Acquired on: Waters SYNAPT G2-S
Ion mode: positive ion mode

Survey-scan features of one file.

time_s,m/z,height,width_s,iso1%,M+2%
76,218.139,8.5e3,4,-,-
76,192.033,8.4e3,6,-,-
76,215.103,7.3e3,4,-,-
76,122.025,7.2e3,4,-,-
76,128.071,7.0e3,4,-,-
76,184.097,6.0e3,3,-,-
76,173.093,5.9e3,4,-,-
76,315.064,5.4e3,4,-,-
76,240.036,5.4e3,3,-,-
76,127.087,3.8e3,3,-,-
76,159.092,1.6e3,3,-,-
76,262.018,1.5e3,5,-,-
76,166.098,7.9e2,4,-,-
76,321.082,6.9e2,3,-,-
76,115.040,5.5e2,6,-,-
77,256.082,8.2e3,3,-,-
77,260.149,7.8e3,3,-,-
77,333.112,4.8e3,3,-,-
77,456.208,4.7e3,8,17,-
77,289.049,4.1e3,10,-,-
77,243.044,3.3e3,6,-,-
77,307.059,3.0e3,8,-,-
77,600.261,2.0e3,5,-,-
77,478.228,1.8e3,3,-,-
77,271.039,1.5e3,9,-,-
77,156.066,1.4e3,4,-,-
77,186.022,1.4e3,3,-,-
77,214.017,1.3e3,11,-,-
77,197.093,1.1e3,7,-,-
77,320.145,6.1e2,3,-,-
77,214.072,3.6e2,4,-,-
78,414.199,1.7e3,4,-,-
78,207.115,1.1e3,11,-,-
78,384.188,1.0e3,4,-,-
78,116.017,9.4e2,5,-,-
78,167.118,8.7e2,4,-,-
78,618.260,8.5e2,4,-,-
79,284.171,6.8e3,3,-,-
79,162.022,4.3e3,6,-,-
79,226.069,4.0e3,5,-,-
79,192.066,1.3e3,11,-,-
79,327.118,1.1e3,10,-,-
80,198.076,6.4e3,5,-,-
80,160.077,4.8e3,6,-,-
80,195.076,4.2e3,5,-,-
80,296.161,3.1e3,4,-,-
80,188.092,2.3e3,4,-,-
80,399.127,2.1e3,6,-,-
80,228.086,2.0e3,5,-,-
80,289.088,1.6e3,3,-,-
80,357.177,1.5e3,6,-,-
80,308.134,1.5e3,5,-,-
80,320.170,1.3e3,5,-,-
80,134.060,1.2e3,6,-,-
80,246.133,5.6e2,7,-,-
81,100.076,6.2e3,5,-,-
81,226.119,5.6e3,6,-,-
81,150.092,5.5e3,4,-,-
81,174.149,5.4e3,5,-,-
81,272.123,4.0e3,4,-,-
81,187.108,2.5e3,6,-,-
81,182.118,2.4e3,11,-,-
81,147.045,1.7e3,6,-,-
81,171.077,1.2e3,5,-,-
81,299.160,1.2e3,9,-,-
81,252.090,1.2e3,5,-,-
81,327.166,1.1e3,11,-,-
81,179.071,1.0e3,7,-,-
83,584.267,5.9e3,5,-,-
83,282.146,5.3e3,8,-,-
83,251.103,3.9e3,10,-,-
83,167.082,3.9e3,6,-,-
83,211.108,3.8e3,7,-,-
83,198.112,2.8e3,6,-,-
83,310.176,2.8e3,7,-,-
83,185.093,2.7e3,5,-,-
83,152.071,2.3e3,8,-,-
83,286.176,2.0e3,7,-,-
83,130.087,2.0e3,7,-,-
83,183.113,2.0e3,7,-,-
83,223.108,1.8e3,27,-,-
83,171.113,1.8e3,10,-,-
83,193.098,1.5e3,9,-,-
83,129.102,1.5e3,9,-,-
83,348.130,1.3e3,6,-,-
83,165.066,9.9e2,10,-,-
83,299.124,9.8e2,9,-,-
83,123.056,9.8e2,7,-,-
83,284.127,9.6e2,7,-,-
83,177.055,9.5e2,5,-,-
83,270.096,9.1e2,6,-,-
83,164.037,7.1e2,9,-,-
83,146.044,5.9e2,8,-,-
84,136.062,7.5e3,5,-,-
84,196.097,5.0e3,5,-,-
84,210.076,4.6e3,5,-,-
84,225.123,4.0e3,6,-,-
84,174.091,3.4e3,7,-,-
84,216.087,2.7e3,6,-,-
84,167.070,2.7e3,8,18,-
84,153.103,2.2e3,6,-,-
84,382.113,1.9e3,8,-,-
84,238.069,1.5e3,8,-,-
84,144.048,1.5e3,5,-,-
84,259.129,1.3e3,4,-,-
84,166.050,1.2e3,4,-,-
84,214.119,1.1e3,6,-,-
84,110.061,7.6e2,13,-,-
84,372.188,7.1e2,7,-,-
84,177.065,5.9e2,8,-,-
85,255.145,7.5e3,4,-,-
85,302.171,7.4e3,4,-,-
85,598.282,5.1e3,7,-,-
85,265.122,4.6e3,8,-,-
85,553.261,4.6e3,4,-,-
85,230.102,3.7e3,4,-,-
85,268.165,3.4e3,4,-,-
85,215.139,3.0e3,10,-,-
85,272.113,2.9e3,7,-,-
85,236.067,2.8e3,8,-,-
85,198.124,1.6e3,9,-,-
85,287.124,1.1e3,11,-,-
85,243.100,9.6e2,11,-,-
85,258.098,7.4e2,12,-,-
85,174.057,6.9e2,7,-,-
85,278.105,6.8e2,7,-,-
86,194.067,8.7e3,5,-,-
86,181.097,7.9e3,7,-,-
86,212.091,5.1e3,6,-,-
86,150.059,4.6e3,6,-,-
86,163.087,3.9e3,4,-,-
86,247.108,3.7e3,3,-,-
86,213.088,3.4e3,5,-,-
86,118.087,3.4e3,7,-,-
86,109.029,2.2e3,7,-,-
86,476.189,2.0e3,3,-,-
86,232.155,1.6e3,6,-,-
86,240.102,1.5e3,8,-,-
86,296.114,1.5e3,9,-,-
86,269.114,1.2e3,11,-,-
86,133.031,7.7e2,6,-,-
86,345.127,7.3e2,8,-,-
86,250.165,6.5e2,8,-,-
87,253.116,7.7e3,4,-,-
87,189.123,7.2e3,4,-,-
87,178.050,7.2e3,4,-,-
87,171.065,4.7e3,4,-,-
87,290.150,4.7e3,6,25,-
87,169.097,4.3e3,7,-,-
87,122.060,3.9e3,8,-,-
87,180.102,3.1e3,8,-,-
87,250.108,2.4e3,4,-,-
87,245.096,1.7e3,14,-,-
87,333.115,1.6e3,8,-,-
87,324.192,1.4e3,8,-,-
87,332.169,1.2e3,9,-,-
87,191.082,1.2e3,12,-,-
87,312.191,7.6e2,6,-,-
88,244.118,8.6e3,4,14,-
88,195.113,7.2e3,4,-,-
88,156.102,5.7e3,4,-,-
88,160.042,5.5e3,3,-,-
88,292.118,5.3e3,4,-,-
88,328.140,4.7e3,6,-,-
88,178.086,3.2e3,5,-,-
88,204.068,3.0e3,6,-,-
88,264.123,2.6e3,4,-,-
88,222.079,2.3e3,6,-,-
88,221.128,2.0e3,10,-,-
88,408.186,1.9e3,4,-,-
88,279.095,1.6e3,20,-,-
88,284.112,1.1e3,9,-,-
89,281.107,8.4e3,4,-,-
89,210.113,7.5e3,4,-,-
89,334.185,6.9e3,3,-,-
89,271.129,5.4e3,3,-,-
89,209.092,5.2e3,3,-,-
89,375.224,4.4e3,4,-,-
89,289.140,4.2e3,7,-,-
89,412.164,3.5e3,4,-,-
89,256.118,3.3e3,6,-,-
89,180.066,3.3e3,6,-,-
89,194.118,3.0e3,3,-,-
89,164.071,2.6e3,7,-,-
89,298.176,2.0e3,14,-,-
89,224.091,1.9e3,20,-,-
89,241.118,1.8e3,10,-,-
89,139.039,1.6e3,12,-,-
89,182.045,1.4e3,5,-,-
89,356.134,9.2e2,7,-,-
90,268.118,7.2e3,3,-,-
90,196.097,7.1e3,4,-,-
90,165.055,5.9e3,10,-,-
90,170.081,5.8e3,5,-,-
90,309.143,5.1e3,4,-,-
90,340.187,5.1e3,4,-,-
90,313.140,4.9e3,6,-,-
90,124.076,4.3e3,6,-,-
90,112.076,4.2e3,4,-,-
90,257.149,3.0e3,6,-,-
90,353.138,2.7e3,5,-,-
90,489.171,2.3e3,3,-,-
90,169.134,2.2e3,8,-,-
90,176.071,2.2e3,15,-,-
90,294.181,2.1e3,9,-,-
90,338.170,1.8e3,6,-,-
90,138.092,1.7e3,10,-,-
90,138.055,1.1e3,17,-,-
90,302.197,8.9e2,8,-,-
90,179.118,8.0e2,14,-,-
90,134.097,5.9e2,7,-,-
91,257.161,7.6e3,4,-,-
91,283.129,6.8e3,4,-,-
91,241.155,6.7e3,3,-,-
91,136.076,4.4e3,7,-,-
91,183.077,4.0e3,4,-,-
91,301.139,4.0e3,6,-,-
91,326.171,2.5e3,6,-,-
91,272.124,2.3e3,4,-,-
91,249.125,2.1e3,9,-,-
91,214.107,2.1e3,7,-,-
91,232.118,1.8e3,4,-,-
91,200.092,1.6e3,19,-,-
91,354.081,1.4e3,5,-,-
92,198.112,8.6e3,4,-,-
92,336.156,6.5e3,3,-,-
92,167.082,5.3e3,6,-,-
92,296.160,4.9e3,8,-,-
92,295.126,4.6e3,5,-,-
92,121.029,4.3e3,3,-,-
92,251.139,3.8e3,13,-,-
92,154.086,3.6e3,5,-,-
92,282.180,3.2e3,5,-,-
92,153.055,2.7e3,5,-,-
92,107.049,2.6e3,6,-,-
92,339.068,2.5e3,6,-,-
92,295.165,2.5e3,10,-,-
92,268.079,2.2e3,5,-,-
92,135.045,2.1e3,13,-,-
92,207.113,2.1e3,19,-,-
92,307.128,2.0e3,12,-,-
92,242.150,1.9e3,6,-,-
92,238.108,1.9e3,17,-,-
92,237.123,1.8e3,7,-,-
92,167.118,1.8e3,4,-,-
92,216.123,1.7e3,4,-,-
92,165.103,1.5e3,7,-,-
92,265.118,1.4e3,8,-,-
92,194.081,1.3e3,14,-,-
92,151.123,1.1e3,4,-,-
92,220.097,1.1e3,8,-,-
92,121.065,1.0e3,9,-,-
92,228.123,9.3e2,7,-,-
92,293.148,9.2e2,5,-,-
92,294.135,8.8e2,6,-,-
93,126.055,4.9e3,7,-,-
93,327.069,4.8e3,4,-,-
93,151.087,3.7e3,7,-,-
93,331.150,2.7e3,3,-,-
93,114.066,2.5e3,14,-,-
93,101.060,1.8e3,13,-,-
93,329.170,1.8e3,9,-,-
93,139.087,1.2e3,8,-,-
94,197.092,5.2e3,7,-,-
94,315.155,3.2e3,4,-,-
94,179.082,3.1e3,5,-,-
94,292.084,3.0e3,5,-,-
94,263.140,2.9e3,8,-,-
94,154.098,2.5e3,6,-,-
94,168.065,2.2e3,3,-,-
94,218.047,1.9e3,4,-,-
94,266.102,1.5e3,9,-,-
94,234.078,1.1e3,9,-,-
94,321.145,9.4e2,18,-,-
95,626.314,7.3e3,3,-,-
95,245.150,6.6e3,7,-,-
95,224.128,4.3e3,3,-,-
95,197.128,4.2e3,7,-,-
95,137.060,3.6e3,12,-,-
95,229.118,3.5e3,11,-,-
95,349.140,3.4e3,3,-,-
95,174.058,3.2e3,5,-,-
95,302.160,3.0e3,4,-,-
95,155.107,1.4e3,9,-,-
95,222.113,1.3e3,10,-,-
95,326.208,1.3e3,9,-,-
95,241.104,1.2e3,8,-,-
95,192.066,1.2e3,6,-,-
95,158.060,1.0e3,14,-,-
96,269.150,5.7e3,16,-,-
96,186.112,4.5e3,6,-,-
96,208.061,3.8e3,3,-,-
96,241.070,3.0e3,4,-,-
96,165.093,2.6e3,6,-,-
96,306.144,2.0e3,10,-,-
96,173.081,2.0e3,4,-,-
96,206.083,1.6e3,5,-,-
96,339.155,1.6e3,8,-,-
96,164.107,1.5e3,5,-,-
96,227.090,1.1e3,16,-,-
96,252.124,1.1e3,11,-,-
96,246.076,1.1e3,12,-,-
96,341.171,1.0e3,10,-,-
96,126.022,7.8e2,4,-,-
97,236.092,8.3e3,5,-,-
97,132.102,6.2e3,7,-,-
97,118.065,5.7e3,6,-,-
97,286.140,5.2e3,8,-,-
97,206.118,5.1e3,6,-,-
97,179.071,4.3e3,7,-,-
97,261.144,3.8e3,6,-,-
97,223.144,1.9e3,10,-,-
97,219.113,1.0e3,17,-,-
99,623.123,8.3e3,8,25,-
99,163.039,4.5e3,5,-,-
99,313.139,3.9e3,4,-,-
99,130.050,3.8e3,8,-,-
99,277.119,2.1e3,12,-,-
99,147.079,1.2e3,7,-,-
99,252.086,1.2e3,18,-,-
100,156.102,8.5e3,8,-,-
100,133.086,3.6e3,12,-,-
100,155.070,3.6e3,5,-,-
100,253.155,3.5e3,5,-,-
100,287.160,3.5e3,8,-,-
100,239.140,3.3e3,7,-,-
100,258.079,2.4e3,7,-,-
100,359.131,2.2e3,5,-,-
100,123.045,1.7e3,15,-,-
100,263.103,1.6e3,13,-,-
100,250.144,1.6e3,8,-,-
100,228.134,7.7e2,12,-,-
101,235.108,8.5e3,4,-,-
101,196.097,4.8e3,4,-,-
101,152.071,4.3e3,8,-,-
101,210.075,2.8e3,4,-,-
101,110.060,2.6e3,9,-,-
101,247.108,2.3e3,11,-,-
101,168.102,2.2e3,19,-,-
101,273.075,1.7e3,9,-,-
101,317.119,1.3e3,17,-,-
101,155.118,1.1e3,8,-,-
101,133.065,7.5e2,15,-,-
102,231.171,8.3e3,8,-,-
102,116.051,7.8e3,5,-,-
102,585.288,7.4e3,3,-,-
102,214.144,6.2e3,9,-,-
102,197.129,4.7e3,4,-,-
103,154.086,8.5e3,3,-,-
103,271.060,7.7e3,5,-,-
103,360.129,4.7e3,4,-,-
103,401.238,4.6e3,4,-,-
103,401.182,1.5e3,4,-,-
104,208.060,5.5e3,4,-,-
104,223.097,2.7e3,3,-,-
104,241.107,2.1e3,11,-,-
104,103.054,1.2e3,7,-,-
104,213.110,7.5e2,4,-,-
105,121.065,3.2e3,9,-,-
105,164.037,2.2e3,11,-,-
105,212.128,1.1e3,4,-,-
106,146.060,6.4e3,4,-,-
106,202.108,4.8e3,4,-,-
106,149.060,4.1e3,7,-,-
106,274.110,3.3e3,11,-,-
106,189.053,3.3e3,6,-,-
106,269.009,2.7e3,5,-,-
106,192.065,2.1e3,3,-,-
106,241.086,1.4e3,7,-,-
106,451.038,1.4e3,3,-,-
106,203.108,8.7e2,5,-,-
107,119.049,7.3e3,3,-,-
107,137.060,6.7e3,4,-,-
107,332.134,6.4e3,4,-,-
107,153.055,4.9e3,4,-,-
107,216.124,3.4e3,4,-,-
107,156.102,3.4e3,5,-,-
107,250.111,3.3e3,3,-,-
107,131.086,3.0e3,8,-,-
107,211.144,2.9e3,8,-,-
107,200.128,2.5e3,3,-,-
107,283.165,2.3e3,16,-,-
107,141.091,1.9e3,4,-,-
107,462.291,1.6e3,4,-,-
107,128.107,1.6e3,11,-,-
107,639.118,1.4e3,7,-,-
107,237.159,1.4e3,4,-,-
107,125.060,1.4e3,5,-,-
107,372.126,1.3e3,4,-,-
107,284.974,1.3e3,5,-,-
107,282.134,1.1e3,6,-,-
107,209.081,8.7e2,5,-,-
108,236.092,8.0e3,4,-,-
108,254.102,4.9e3,4,-,-
108,180.102,2.8e3,5,-,-
108,445.264,2.7e3,4,-,-
108,221.129,2.6e3,3,-,-
108,178.087,2.5e3,4,-,-
108,283.129,2.2e3,5,-,-
108,153.091,1.2e3,15,-,-
